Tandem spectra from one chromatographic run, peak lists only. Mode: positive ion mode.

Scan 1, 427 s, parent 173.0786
76.036:9
122.020:7
123.013:7
129.997:9
131.929:15
132.002:6
140.024:10
149.941:11
150.016:19
151.934:10
160.995:10
173.077:100

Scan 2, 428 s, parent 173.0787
119.951:15
122.018:11
132.004:8
133.920:10
149.940:21
150.012:100
155.977:11
156.176:11
173.077:87

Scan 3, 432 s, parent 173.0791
78.996:8
131.935:13
132.004:24
150.014:100
150.900:15
159.995:12
161.054:13
167.948:19
168.029:5
173.079:82

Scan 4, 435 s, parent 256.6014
107.084:27
108.091:17
113.968:12
119.087:24
128.985:11
132.033:19
133.067:11
135.081:100
158.061:12
160.990:11
161.015:12
163.058:17
172.023:14
172.975:12
177.006:11
177.036:13
180.044:11
186.051:11
190.015:13
190.077:15
199.066:15
200.023:11
200.987:11
205.006:11
207.015:14
209.024:15
211.004:12
221.026:14
223.036:10
225.016:43
232.976:13
236.090:22
245.073:17
246.077:16
246.102:12
254.097:85

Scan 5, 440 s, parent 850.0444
132.986:3
167.965:3
175.987:4
237.236:3
319.939:4
320.918:3
330.172:4
359.953:4
416.233:4
437.128:7
437.195:71
438.130:3
438.190:14
439.196:4
451.959:3
453.036:3
481.030:3
484.850:4
596.868:4
604.754:3
629.827:3
640.286:3
675.992:12
680.774:4
689.731:3
725.324:3
729.990:3
733.069:3
750.418:3
752.484:4
761.328:3
808.002:100
808.998:14
809.976:4
841.314:3
850.049:45

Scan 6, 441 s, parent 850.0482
78.989:4
165.103:5
175.991:3
212.917:3
245.932:3
266.164:3
299.931:5
300.930:5
304.121:3
304.922:4
344.731:4
374.920:3
386.269:3
415.231:3
425.036:3
437.193:100
438.147:3
438.198:26
438.740:3
474.253:3
563.964:7
640.353:4
642.582:3
651.755:4
655.968:4
656.980:3
675.982:13
676.974:3
695.984:5
713.366:3
767.008:4
807.997:95
808.240:3
809.004:19
810.003:6
850.047:40

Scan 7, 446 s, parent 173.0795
104.010:6
107.949:7
122.019:7
125.987:8
131.937:17
131.997:17
138.995:6
143.997:7
149.947:17
149.984:10
150.015:100
151.015:8
153.947:6
158.053:8
164.986:8
167.952:13
169.004:8
173.080:92

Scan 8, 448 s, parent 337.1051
84.958:3
98.110:6
133.066:10
138.028:5
158.019:4
180.105:5
194.920:4
196.992:5
218.871:5
242.923:4
256.935:4
264.978:4
274.711:4
307.102:5
307.239:5
313.920:4
316.082:3
317.018:7
317.071:6
317.216:4
317.324:4
319.072:5
334.916:3
335.210:13
335.261:4
335.296:3
337.105:100

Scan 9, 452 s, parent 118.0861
95.031:15
118.086:100

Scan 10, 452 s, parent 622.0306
142.021:5
153.830:9
169.946:7
212.916:10
254.963:8
267.940:4
280.878:6
289.953:7
326.115:5
328.399:4
330.039:7
331.962:4
332.212:5
336.935:8
349.953:5
351.951:7
396.359:5
398.865:6
411.985:7
433.981:5
436.985:5
438.824:5
449.909:5
460.939:6
470.843:4
539.453:6
540.002:6
542.805:4
551.606:7
558.020:14
561.934:5
583.744:5
596.983:4
599.984:4
619.404:8
622.030:100

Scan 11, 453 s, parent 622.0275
184.837:6
185.953:5
186.965:4
232.922:4
243.938:7
252.904:4
267.923:5
286.930:3
289.054:5
289.949:3
306.943:5
308.768:3
310.928:6
331.951:4
337.106:8
347.963:4
351.181:3
351.960:10
353.929:4
361.124:6
412.984:5
415.975:3
435.979:3
437.998:4
450.790:3
477.745:4
477.992:6
478.981:4
479.951:4
540.018:6
562.400:3
564.914:4
565.303:5
580.029:6
605.384:5
622.029:100

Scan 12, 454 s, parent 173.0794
122.022:13
125.983:5
130.060:8
131.931:6
132.001:12
132.889:7
133.078:8
143.999:4
144.931:8
149.936:5
150.014:100
151.004:5
151.939:5
156.100:5
169.951:5
173.079:91

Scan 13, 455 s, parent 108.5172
78.000:47
96.011:100
98.011:55

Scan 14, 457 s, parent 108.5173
87.004:21
88.510:11
95.507:11
98.015:17
98.512:100
106.013:9
108.517:10

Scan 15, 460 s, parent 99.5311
74.936:16
77.999:23
78.998:15
87.003:53
88.003:21
96.010:100
97.010:20

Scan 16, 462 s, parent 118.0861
116.970:26
117.931:5
117.956:5
117.981:5
118.019:5
118.052:5
118.086:100
118.122:23

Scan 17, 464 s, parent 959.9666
83.023:11
120.078:14
167.124:9
169.056:13
171.067:9
181.055:12
185.125:9
190.062:10
218.117:8
220.115:13
225.153:10
241.084:10
297.150:12
328.822:8
333.964:9
370.928:9
385.247:9
532.284:9
586.813:9
609.471:11
682.776:10
688.695:9
691.617:11
701.117:8
713.085:9
785.467:11
790.975:12
839.626:11
854.340:16
865.465:11
899.049:9
915.934:9
922.665:9
939.807:12
957.997:14
959.956:100

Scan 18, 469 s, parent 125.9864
84.960:100
102.969:21
118.970:11
120.988:12
121.959:6

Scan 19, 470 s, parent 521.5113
135.002:12
184.071:8
194.004:12
251.195:12
254.949:9
276.962:9
320.880:12
321.242:10
321.938:12
327.387:16
330.964:8
337.233:12
339.899:11
339.979:12
347.186:10
376.893:10
385.263:12
389.025:9
404.816:9
421.751:9
442.838:11
453.967:11
457.908:12
461.015:13
473.084:10
474.331:17
477.828:23
479.799:10
480.004:14
490.919:10
496.072:14
507.456:18
507.504:100
510.003:13
519.160:9
519.370:10

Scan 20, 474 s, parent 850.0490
162.966:4
175.990:4
184.069:5
185.093:3
234.949:4
245.938:10
246.922:6
251.097:4
303.171:3
320.926:5
330.979:4
332.955:4
386.124:4
409.948:4
411.934:5
431.949:6
514.678:4
563.969:5
612.803:5
627.374:5
655.977:5
675.986:15
694.004:7
696.497:5
703.350:3
721.350:4
725.065:3
786.787:4
790.176:4
807.876:7
808.001:100
809.002:21
809.902:4
818.509:4
829.008:3
850.042:41

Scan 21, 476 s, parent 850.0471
133.058:4
161.029:3
175.989:4
230.206:3
237.098:4
237.943:3
245.931:4
263.957:5
299.923:6
319.933:8
321.871:3
329.971:3
359.940:5
411.936:4
416.817:5
424.938:5
471.971:6
543.951:6
563.968:4
592.805:5
596.135:4
646.693:5
656.273:5
656.965:4
675.968:8
676.977:4
712.681:4
736.705:4
756.535:4
802.674:4
808.002:100
808.893:8
809.010:16
810.006:4
837.005:4
850.049:37

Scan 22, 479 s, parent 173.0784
131.946:8
144.989:7
149.941:26
149.970:12
150.018:13
151.944:16
156.892:8
168.022:6
169.950:23
173.078:100

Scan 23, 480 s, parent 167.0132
84.961:100
86.066:5
90.947:6
124.061:10
125.984:36
133.012:10
144.002:6
162.006:53
167.011:9

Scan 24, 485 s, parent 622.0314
83.022:5
167.934:8
212.927:6
247.936:5
248.919:5
253.898:4
263.865:5
285.945:7
304.153:6
310.992:5
323.249:9
336.951:5
340.824:7
344.896:4
355.198:4
393.967:5
415.653:6
415.975:14
433.979:4
438.278:4
447.133:6
455.990:10
456.827:5
466.986:6
473.978:4
488.768:5
513.402:6
518.942:5
529.298:7
540.005:7
540.289:8
541.049:7
550.786:4
558.007:12
597.073:4
622.029:100

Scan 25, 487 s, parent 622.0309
165.975:6
170.860:7
179.918:7
233.024:8
241.960:8
245.929:7
252.928:9
267.936:8
272.932:7
287.954:7
328.979:7
329.967:8
348.882:7
351.951:7
371.982:10
377.665:13
415.971:7
424.259:10
457.990:7
462.924:7
468.258:9
472.952:7
476.000:16
486.729:9
516.854:13
517.786:8
521.123:7
536.991:9
540.030:8
557.620:6
562.847:7
569.516:13
582.249:10
611.077:9
620.425:10
622.031:100

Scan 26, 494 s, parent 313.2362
85.026:6
115.035:5
133.096:7
144.978:5
159.968:5
161.971:6
165.169:8
212.929:5
234.949:4
249.183:3
254.850:4
267.099:5
271.902:3
272.992:3
279.214:6
282.948:8
286.802:4
288.922:4
294.305:5
295.088:6
302.830:4
309.889:6
310.191:6
311.214:5
313.234:100

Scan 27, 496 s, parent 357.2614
113.096:6
175.037:4
191.132:5
202.937:6
218.902:3
228.913:5
256.999:3
258.922:4
264.905:6
287.212:7
298.228:4
311.182:5
317.909:5
341.845:5
355.158:7
355.292:10
357.261:100

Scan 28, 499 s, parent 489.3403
132.988:8
149.125:8
159.981:8
173.125:10
194.024:8
197.079:8
202.862:12
213.012:8
225.011:9
256.028:8
256.238:9
262.925:8
263.204:8
299.181:9
305.166:8
333.055:8
344.847:9
351.023:8
366.879:10
373.067:10
377.070:9
383.308:8
404.989:8
408.959:15
410.344:8
412.035:11
422.451:10
433.118:8
439.460:8
440.971:10
443.154:8
454.538:8
465.284:9
466.987:9
487.313:8
489.340:100

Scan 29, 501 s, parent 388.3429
129.091:100
188.869:12
191.978:6
206.033:10
213.098:6
216.004:5
240.848:6
258.970:10
267.888:6
278.907:7
280.750:6
281.249:10
300.918:13
308.893:8
313.887:9
317.931:7
321.993:6
325.788:7
341.201:12
344.241:11
344.817:13
385.957:5
386.083:7
388.340:49

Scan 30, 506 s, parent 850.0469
135.006:6
175.987:8
211.016:8
234.959:6
261.966:6
277.030:6
297.042:7
317.941:9
319.935:10
339.944:6
344.940:6
346.945:7
349.019:7
357.955:6
382.142:6
403.949:13
433.692:6
461.824:6
469.969:6
523.960:14
543.957:28
562.923:12
594.796:7
655.969:11
675.975:14
685.703:6
695.977:8
706.024:8
737.968:6
759.394:7
780.692:6
807.893:8
808.004:100
808.999:34
810.008:6
850.055:47

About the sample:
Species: Mus musculus
Instrument: Bruker impact HD (Q-TOF)
Preparation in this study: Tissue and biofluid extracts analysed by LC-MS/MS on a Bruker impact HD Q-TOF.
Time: embryonic day 17.5
Treatment: saline (vehicle control)
Material: urine
Dataset: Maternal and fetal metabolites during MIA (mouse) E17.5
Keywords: Microbiome, pregnancy, fetomaternal
